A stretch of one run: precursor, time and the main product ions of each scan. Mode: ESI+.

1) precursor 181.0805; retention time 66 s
vs over 50%: 51.0227 70.0649 75.0207 77.0377
s 20 to 50%: 50.0145 74.0137 101.0352
m 5 to 20%: 52.0266 53.0384 62.0124 63.0217 68.0476 76.0301 78.0460 83.9780 86.0129 87.0213 89.0372 90.0484 99.0211 102.0448 110.0580 125.0430 126.0417 127.0494 153.0555 154.0617
w up to 5%: 76.0149

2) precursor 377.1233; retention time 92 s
vs over 50%: 147.0540
s 20 to 50%: 130.0261 130.0657
m 5 to 20%: 65.0382 69.0294 76.0297 77.0371 82.0277 90.0297 92.0481 102.0332 103.0509 104.0484 105.0499 116.0499 129.0446 145.1022 148.0566 158.0589 180.0623 184.0596 185.0752 223.0814
w up to 5%: 117.0500 121.0410 131.0636 167.0615 180.0753

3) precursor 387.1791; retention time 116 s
vs over 50%: 105.0581
s 20 to 50%: 77.0294 79.0450
m 5 to 20%: 51.0166 78.0316 80.0485 91.0433 103.0424 106.0613

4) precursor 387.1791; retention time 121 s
vs over 50%: 77.0299 105.0580
s 20 to 50%: 79.0454
m 5 to 20%: 91.0445 103.0431 106.0610
w up to 5%: 51.0160

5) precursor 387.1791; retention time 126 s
vs over 50%: 105.0583
s 20 to 50%: 77.0303 79.0455
m 5 to 20%: 103.0433 106.0605

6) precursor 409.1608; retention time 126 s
vs over 50%: 51.0171 91.0451 110.0248
s 20 to 50%: 79.0422 140.0381 168.0665 179.0623 287.1377
m 5 to 20%: 105.0568 128.0442 166.0454 182.0995 216.2699 289.1289

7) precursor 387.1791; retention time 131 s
vs over 50%: 79.0457 105.0584
s 20 to 50%: 77.0300
m 5 to 20%: 91.0454 103.0430
w up to 5%: 67.0462 106.0616

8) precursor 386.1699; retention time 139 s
vs over 50%: 88.0201 224.0284
s 20 to 50%: 72.9967 186.0394 201.0429 245.0176
m 5 to 20%: 58.0668 61.0097 77.0363 79.0516 90.0157 91.0553 109.0093 117.0677 138.9644 141.9729 154.0646 174.0227 195.0956 212.0351 218.0044 225.0396 226.0563 230.0038 240.0685 253.0682 256.0063 257.0176

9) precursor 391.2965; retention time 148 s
vs over 50%: 55.0314 77.0067 79.0191 91.0157 179.0073 201.9921
s 20 to 50%: 57.0455 67.0252 81.0330 92.0165 93.0341 141.0086 157.0363 165.0042 178.0038 180.0145 181.0245 183.0167 193.0217 203.0012 205.0118 207.0254 210.0051 214.9979 218.0141 219.0274 231.0224 232.0286

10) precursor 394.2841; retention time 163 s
vs over 50%: 55.0486 93.0473 107.0478 183.0713 184.0771
s 20 to 50%: 92.0396 134.0339 167.0541
m 5 to 20%: 65.0313 81.0472 81.0605 83.0743 84.0759 106.0163 106.0413 108.0184 108.0537 120.0688 135.0760 139.0383 143.0575 166.0468 168.0629 169.0682 170.0638 181.0581 185.0835 210.0513

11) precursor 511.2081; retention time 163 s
vs over 50%: 57.0636
s 20 to 50%: 145.0729 146.0124 159.0810 174.1042
m 5 to 20%: 71.0764 72.9872 87.0392 105.0597 129.0429 144.0612 202.1296 208.0412 231.0056 236.0621 244.1737 274.1264 285.0589 336.1050
w up to 5%: 281.0696

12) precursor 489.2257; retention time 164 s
vs over 50%: 105.0695
m 5 to 20%: 77.0367 79.0526 91.0534 103.0525 106.0729
w up to 5%: 119.0504

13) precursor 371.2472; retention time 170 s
vs over 50%: 339.1834
s 20 to 50%: 340.1877
m 5 to 20%: 157.0851 182.0939 184.1113 325.1666
w up to 5%: 158.0929 341.1937

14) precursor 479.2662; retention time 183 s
vs over 50%: 65.0353 93.0577 118.0617
s 20 to 50%: 55.0528 58.0612 71.0822 106.0690 150.0159 157.1067 170.0876 235.0915 302.0896 309.0951 330.1715
m 5 to 20%: 129.1042 156.0769 184.0800 213.0549 280.0948 323.7839

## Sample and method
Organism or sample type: Antarctic bacteria
Acquired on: Agilent QTOF
Medium: M1
Study: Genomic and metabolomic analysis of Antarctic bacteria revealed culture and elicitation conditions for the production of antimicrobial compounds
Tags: Metabolome, Antarctic, Bacteria
Repository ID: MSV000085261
